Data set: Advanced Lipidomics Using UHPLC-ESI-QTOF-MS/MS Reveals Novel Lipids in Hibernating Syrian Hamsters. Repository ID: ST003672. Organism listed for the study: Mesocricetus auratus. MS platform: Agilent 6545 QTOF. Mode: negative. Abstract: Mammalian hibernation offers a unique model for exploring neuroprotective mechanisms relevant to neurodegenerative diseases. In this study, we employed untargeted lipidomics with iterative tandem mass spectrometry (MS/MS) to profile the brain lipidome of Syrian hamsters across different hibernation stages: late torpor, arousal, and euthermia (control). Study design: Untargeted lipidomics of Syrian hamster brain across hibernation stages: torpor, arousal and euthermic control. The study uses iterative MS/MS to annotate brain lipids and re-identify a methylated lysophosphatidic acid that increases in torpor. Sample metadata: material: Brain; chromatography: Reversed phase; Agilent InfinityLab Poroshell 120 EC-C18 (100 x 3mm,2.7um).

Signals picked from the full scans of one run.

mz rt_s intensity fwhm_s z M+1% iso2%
776.559 676 7.2e2 9 1 57 -
703.547 676 6.9e2 10 - - -
1166.629 676 6.0e2 7 - - -
890.549 677 2.4e3 11 1 52 25
1020.657 677 2.0e3 8 1 63 25
871.761 677 1.0e3 8 - - -
972.553 677 1.0e3 10 - - -
703.557 677 6.9e2 12 - - -
832.547 678 3.7e3 7 1 54 31
856.742 678 2.3e3 9 1 64 25
158.975 678 2.3e3 9 1 19 -
842.727 678 2.2e3 10 1 55 23
84.011 678 2.1e3 10 - - -
876.711 678 1.7e3 9 1 71 -
914.549 678 1.7e3 6 1 43 38
692.598 678 7.1e2 8 1 66 -
862.695 678 6.4e2 9 - - -
1292.087 678 6.4e2 4 1 79 -
525.467 678 6.1e2 7 - - -
664.566 679 3.1e3 8 1 46 13
1130.077 679 2.4e3 6 1 82 35
130.944 679 2.0e3 6 - - -
654.566 679 2.0e3 8 1 51 -
584.541 679 1.6e3 8 1 49 -
904.742 679 1.4e3 9 1 89 -
696.577 679 1.2e3 9 1 48 -
684.524 679 8.2e2 6 1 43 -
996.552 679 7.9e2 6 1 50 -
846.792 679 6.8e2 7 1 79 -
607.540 679 6.6e2 6 - - -
648.568 680 3.6e3 6 - - -
610.540 680 3.5e3 7 1 41 18
99.023 680 2.0e3 17 - - -
890.726 680 2.0e3 9 1 59 33
870.758 680 1.3e3 10 - - -
592.528 680 1.2e3 9 1 48 -
646.504 680 1.2e3 8 1 50 78
664.516 680 9.0e2 7 - - -
98.026 680 9.0e2 9 - - -
663.569 680 7.7e2 10 - - -
666.511 680 6.9e2 7 - - -
638.571 680 6.1e2 8 - - -
127.054 681 3.8e3 44 - - -
640.551 681 7.8e2 9 1 41 -
884.773 681 6.2e2 10 - - -
981.649 682 3.5e3 7 1 53 13
1063.651 682 1.2e3 7 1 67 -
802.640 682 5.8e2 7 1 75 -
1145.653 682 5.8e2 8 - - -
861.483 683 9.2e2 6 - - -
921.629 683 6.0e2 5 - - -
797.566 684 1.0e3 7 - - -
924.590 684 6.3e2 4 - - -
622.541 684 1.4e3 8 1 53 -
1148.618 684 1.4e3 6 1 62 -
1066.615 685 3.6e3 6 1 55 18
843.656 685 2.5e3 6 1 54 22
878.564 685 8.5e2 5 1 55 -
798.561 685 8.3e2 3 - - -
757.497 685 6.8e2 5 - - -
925.659 685 6.7e2 5 1 60 -
910.622 686 1.4e3 4 1 52 -
668.601 686 1.0e3 7 - - -
253.216 686 8.3e2 35 - - -
976.633 686 6.4e2 4 - - -
842.632 686 6.6e2 2 - - -
676.561 686 6.6e2 3 - - -
936.638 687 1.3e3 5 1 57 -
888.651 687 6.7e2 4 - - -
667.599 687 2.1e3 8 - - -
964.669 687 2.0e3 5 1 60 24
866.589 687 6.7e2 12 - - -
905.652 687 5.9e2 10 1 57 -
885.641 688 3.8e3 5 1 48 17
823.581 688 1.3e3 9 - - -
1046.672 688 8.3e2 4 - - -
868.612 689 3.7e3 5 1 58 20
839.638 689 1.2e3 6 - - -
656.583 689 1.2e3 5 - - -
978.645 689 9.7e2 6 1 45 -
886.577 689 7.7e2 6 1 62 -
914.604 689 6.2e2 6 - - -
915.606 689 6.1e2 3 - - -
768.554 690 2.7e3 6 1 49 19
701.535 690 8.9e2 8 - - -
950.607 690 7.3e2 9 1 63 -
932.647 691 2.1e3 5 1 51 27
876.572 691 1.9e3 6 1 53 -
922.660 691 1.5e3 5 1 44 -
1634.229 691 1.3e3 6 1 87 43
866.650 691 9.4e2 5 - - -
824.581 691 8.9e2 12 1 51 -
773.581 691 8.3e2 5 1 53 -
739.566 691 6.9e2 5 - - -
525.468 691 6.0e2 5 - - -
988.637 692 3.5e3 5 1 53 25
651.521 692 3.2e3 6 1 49 -
822.578 692 1.8e3 5 - - -
850.599 692 9.5e2 9 - - -
783.515 692 9.2e2 9 1 66 -
887.499 692 7.2e2 10 1 58 -
958.575 692 5.9e2 4 - - -
843.595 693 2.8e3 15 1 42 -
1174.633 693 1.4e3 10 1 63 32
776.614 693 1.3e3 8 1 65 -
920.560 693 8.2e2 23 1 63 -
676.586 694 3.5e3 4 1 45 -
954.639 694 2.4e3 5 1 42 23
838.557 694 1.9e3 21 - - -
383.316 694 8.3e2 55 - - -
1036.639 694 7.5e2 10 1 68 -
199.170 694 6.4e2 38 - - -
854.634 695 2.3e3 5 1 56 -
996.656 695 2.3e3 5 1 55 -
904.581 695 1.9e3 11 1 52 -
800.601 695 6.9e2 9 - - -
679.560 695 6.4e2 5 - - -
751.551 696 2.5e3 4 - - -
932.612 696 2.3e3 9 1 78 -
990.563 696 1.6e3 6 1 57 -
1018.637 696 1.2e3 4 - - -
297.279 696 9.2e2 56 - - -
1072.565 696 8.9e2 4 - - -
900.688 696 7.7e2 5 - - -
426.366 696 6.2e2 25 - - -
714.544 697 2.9e3 6 1 45 -
940.669 697 2.6e3 10 1 51 -
912.640 697 2.3e3 6 1 54 -
743.559 697 2.2e3 5 - - -
884.663 697 1.9e3 5 1 53 -
853.583 697 1.8e3 6 - - -
863.647 697 1.5e3 9 - - -
860.669 697 1.3e3 4 - - -
934.578 697 1.0e3 5 1 72 -
962.651 697 5.9e2 10 - - -
1044.650 697 5.6e2 10 - - -
843.630 698 3.8e3 5 - - -
806.650 698 3.6e3 5 1 52 -
680.544 698 2.9e3 5 1 59 -
769.575 698 2.2e3 4 - - -
566.550 698 2.1e3 4 - - -
602.527 698 2.0e3 5 - - -
864.572 698 1.7e3 19 1 57 29
737.593 698 1.5e3 16 1 59 -
948.672 698 1.3e3 5 - - -
835.567 698 8.1e2 4 - - -
797.563 698 7.0e2 16 - - -
926.652 699 3.7e3 5 1 55 -
896.660 699 2.8e3 7 1 40 -
970.629 699 2.4e3 3 1 71 -
395.313 699 2.2e3 15 1 35 -
898.625 699 2.1e3 4 - - -
1056.653 699 1.8e3 5 - - -
944.610 699 1.5e3 7 - - -
551.485 699 1.4e3 4 - - -
740.558 699 1.3e3 5 - - -
1008.655 699 1.1e3 4 - - -
487.254 699 9.8e2 22 - - -
946.577 699 8.1e2 18 - - -
341.269 699 6.8e2 45 - - -
79.965 699 5.8e2 18 - - -
824.616 700 2.7e3 3 - - -
855.580 700 2.5e3 5 1 57 -
1034.672 700 2.3e3 5 1 52 -
269.248 700 2.1e3 358 1 23 -
942.598 700 1.8e3 5 1 61 -
983.019 700 1.2e3 20 - - -
780.575 700 1.0e3 9 - - -
116.972 700 6.9e2 13 - - -
398.335 700 6.5e2 28 - - -
383.352 700 6.0e2 24 - - -
990.651 701 2.4e3 4 - - -
901.662 701 2.3e3 5 1 63 -
397.331 701 1.4e3 45 - - -
639.521 701 1.3e3 4 - - -
673.571 701 1.3e3 5 - - -
983.664 701 1.1e3 4 - - -
702.602 701 1.1e3 5 - - -
519.278 701 1.0e3 24 1 45 -
499.274 701 9.9e2 38 - - -
839.561 701 9.9e2 24 - - -
501.270 701 7.5e2 25 - - -
878.651 701 7.4e2 5 - - -
456.280 701 6.0e2 11 - - -
394.317 701 5.8e2 22 - - -
614.528 702 3.6e3 4 1 45 -
916.618 702 3.3e3 4 1 60 -
692.545 702 3.3e3 5 1 48 -
884.684 702 3.3e3 3 1 53 -
670.597 702 2.6e3 6 1 56 -
888.587 702 2.5e3 4 - - -
578.551 702 2.4e3 3 - - -
460.330 702 1.8e3 29 - - -
425.362 702 1.8e3 39 - - -
703.573 702 1.7e3 12 1 52 43
827.624 702 1.6e3 9 - - -
677.538 702 1.6e3 7 1 50 -
441.262 702 1.6e3 17 - - -
981.665 702 1.4e3 4 - - -
411.347 702 1.4e3 32 - - -
919.626 702 1.2e3 4 - - -
699.588 702 1.2e3 9 - - -
519.349 702 1.2e3 22 1 39 -
691.553 702 1.1e3 14 - - -
593.019 702 1.1e3 13 - - -
369.300 702 1.0e3 21 - - -
142.019 702 8.9e2 13 - - -
429.014 702 6.8e2 14 - - -
890.586 702 5.9e2 5 - - -
652.587 704 2.9e3 6 1 47 -
470.279 704 2.7e3 15 1 36 -
782.650 704 2.4e3 4 - - -
521.274 704 1.8e3 16 1 40 -
934.664 704 1.6e3 6 1 49 -
347.010 704 1.2e3 11 - - -
482.298 704 1.2e3 17 - - -
724.581 704 8.5e2 36 - - -
943.637 704 8.3e2 5 - - -
110.991 704 6.4e2 29 - - -
974.656 705 3.3e3 4 1 60 24
608.561 705 3.2e3 4 - - -
311.295 705 3.2e3 40 1 31 -
918.669 705 3.1e3 4 - - -
668.582 705 3.0e3 4 - - -
671.556 705 2.5e3 4 1 50 -
837.660 705 2.1e3 3 - - -
365.266 705 1.7e3 17 - - -
99.971 705 1.7e3 48 - - -
644.539 705 1.5e3 4 - - -
699.479 705 1.1e3 32 - - -
601.342 705 8.6e2 31 - - -
1057.660 705 7.6e2 7 - - -
102.932 705 6.9e2 10 - - -
675.021 705 6.1e2 9 - - -
634.577 706 2.3e3 6 1 47 -
828.655 706 2.2e3 4 1 40 -
694.597 706 1.5e3 7 1 61 -
697.573 706 1.5e3 6 - - -
511.016 706 1.5e3 13 - - -
443.259 706 1.4e3 16 1 33 -
871.576 706 1.3e3 4 - - -
470.302 706 1.2e3 40 - - -
403.264 706 6.4e2 31 - - -
803.643 706 5.6e2 10 - - -
387.026 707 2.8e3 12 - - -
305.022 707 1.9e3 18 - - -
905.658 707 1.8e3 3 - - -
936.673 707 1.4e3 5 - - -
325.310 707 1.2e3 37 - - -
942.635 707 1.0e3 6 - - -
700.481 707 8.6e2 19 - - -
829.582 707 6.8e2 13 - - -
633.364 707 6.7e2 16 - - -
489.252 707 6.5e2 21 - - -
213.058 708 2.9e3 22 - - -
469.028 708 2.1e3 11 - - -
455.277 708 1.8e3 17 - - -
223.021 708 1.7e3 16 - - -
337.235 708 1.5e3 13 - - -
439.379 708 1.4e3 36 - - -
971.721 708 1.1e3 4 - - -
783.594 708 9.1e2 6 - - -
132.922 708 6.4e2 13 - - -
974.568 709 3.4e3 3 - - -
869.636 709 2.7e3 3 - - -
690.603 709 2.2e3 3 1 52 -
411.277 709 1.8e3 75 - - -
599.345 709 1.3e3 38 - - -
929.674 709 1.2e3 4 - - -
758.573 709 1.1e3 9 - - -
98.939 709 9.6e2 20 - - -
139.023 709 6.6e2 25 - - -
918.581 710 1.9e3 7 - - -
806.629 710 1.1e3 5 1 63 -
681.530 710 1.1e3 12 - - -
1150.852 711 3.5e3 3 - - -
1082.914 711 3.5e3 3 - - -
1080.901 711 3.1e3 3 1 78 -
1102.852 711 3.1e3 5 1 69 -
1116.868 711 3.0e3 4 - - -
898.675 711 1.8e3 4 - - -
969.691 711 1.7e3 7 - - -
956.701 711 1.6e3 6 - - -
982.655 711 1.2e3 4 3 112 -
944.593 711 1.0e3 9 - - -
914.688 711 9.2e2 5 - - -
878.579 711 8.5e2 7 - - -
610.577 712 1.8e3 4 - - -
389.290 712 1.4e3 5 - - -
904.589 712 1.3e3 4 - - -
963.656 712 1.3e3 4 - - -
667.515 712 1.0e3 29 - - -
915.649 712 8.1e2 4 - - -
867.668 712 6.8e2 10 - - -
294.179 712 6.7e2 20 - - -
211.062 713 3.2e3 48 1 21 -
918.670 713 2.6e3 4 - - -
419.301 713 2.3e3 17 1 39 -
1044.654 713 2.0e3 4 1 51 -
713.603 713 1.8e3 7 1 41 -
830.590 713 1.7e3 21 - - -
340.330 713 1.1e3 34 - - -
919.584 713 9.9e2 5 - - -
740.638 713 8.7e2 4 - - -
223.082 713 6.6e2 14 - - -
440.382 713 5.8e2 17 - - -
454.398 713 5.8e2 14 - - -
856.686 714 2.9e3 4 1 65 -
523.331 714 2.2e3 16 1 38 -
638.574 714 1.8e3 4 - - -
523.367 714 1.4e3 30 - - -
856.605 714 1.4e3 18 - - -
675.542 714 1.2e3 23 - - -
519.371 714 1.1e3 21 - - -
696.613 714 1.0e3 4 - - -
613.361 714 8.5e2 42 - - -
817.579 714 6.9e2 17 - - -
1093.941 715 2.8e3 4 - - -
339.326 715 2.7e3 39 - - -
618.582 715 2.5e3 4 1 34 -
732.576 715 2.2e3 5 - - -
422.299 715 2.0e3 175 - - -
890.591 715 1.4e3 5 - - -
648.593 715 1.0e3 4 - - -
637.595 715 9.1e2 5 - - -
593.409 715 8.9e2 8 - - -
600.347 715 6.6e2 36 - - -
941.621 716 2.7e3 4 - - -
820.627 716 2.2e3 5 - - -
893.692 716 1.9e3 5 - - -
624.570 716 1.7e3 33 - - -
896.643 716 1.7e3 3 - - -
509.352 716 1.3e3 37 - - -
796.630 716 1.2e3 6 - - -
625.563 716 7.5e2 7 - - -
682.533 716 6.6e2 17 - - -
695.628 717 1.6e3 4 - - -
930.641 717 1.4e3 7 - - -
551.504 717 8.6e2 37 - - -
809.582 717 8.3e2 26 1 76 -
171.138 717 6.2e2 22 - - -
708.598 718 3.5e3 4 - - -
956.659 718 3.1e3 6 1 65 48
964.667 718 3.1e3 3 - - -
758.591 718 2.7e3 4 - - -
1046.670 718 2.6e3 5 - - -
644.598 718 2.5e3 4 - - -
1050.699 718 2.2e3 12 - - -
970.707 718 2.2e3 7 - - -
710.627 718 1.9e3 8 1 46 -
854.589 718 1.7e3 4 1 60 -
990.679 718 1.3e3 12 - - -
1072.680 718 1.1e3 10 - - -
684.612 718 1.1e3 6 - - -
668.518 718 6.9e2 12 - - -
1058.671 719 3.1e3 4 1 46 -
976.669 719 3.1e3 4 - - -
765.624 719 2.6e3 6 1 50 -
780.590 719 2.4e3 9 1 63 -
353.342 719 2.2e3 34 1 36 -
695.546 719 2.0e3 21 - - -
481.426 719 1.9e3 36 - - -
1104.869 719 1.8e3 4 1 74 -
779.588 719 1.6e3 8 - - -
453.394 719 1.6e3 36 - - -
983.007 719 1.4e3 46 - - -
880.598 719 1.4e3 4 - - -
920.681 719 1.1e3 4 - - -
1039.663 719 7.9e2 5 - - -
900.675 720 3.2e3 6 - - -
522.370 720 3.1e3 33 - - -
305.215 720 2.9e3 220 - - -
855.654 720 1.4e3 4 - - -
641.536 720 1.2e3 5 - - -
771.456 720 7.4e2 18 - - -
657.578 721 3.7e3 3 - - -
892.602 721 1.8e3 7 1 48 -
1094.947 721 1.4e3 7 - - -
703.571 721 1.3e3 11 - - -
1002.749 721 1.1e3 8 - - -
1066.918 721 1.1e3 7 - - -
713.432 721 7.1e2 31 - - -
99.971 721 6.5e2 15 - - -
727.618 723 2.7e3 5 1 58 -
823.684 723 2.6e3 4 - - -
866.589 723 1.7e3 6 1 62 -
467.410 723 1.6e3 34 - - -
751.607 723 1.1e3 20 - - -
752.608 723 1.1e3 19 - - -
509.456 723 1.0e3 30 - - -
948.591 723 8.5e2 4 - - -
447.270 723 6.8e2 4 - - -
746.591 724 2.9e3 3 - - -
337.235 724 2.1e3 91 - - -
595.541 724 2.1e3 24 - - -
822.594 724 1.6e3 5 - - -
910.657 724 1.3e3 4 - - -
495.441 724 1.0e3 37 - - -
696.550 724 9.7e2 29 - - -
796.572 724 9.6e2 20 - - -
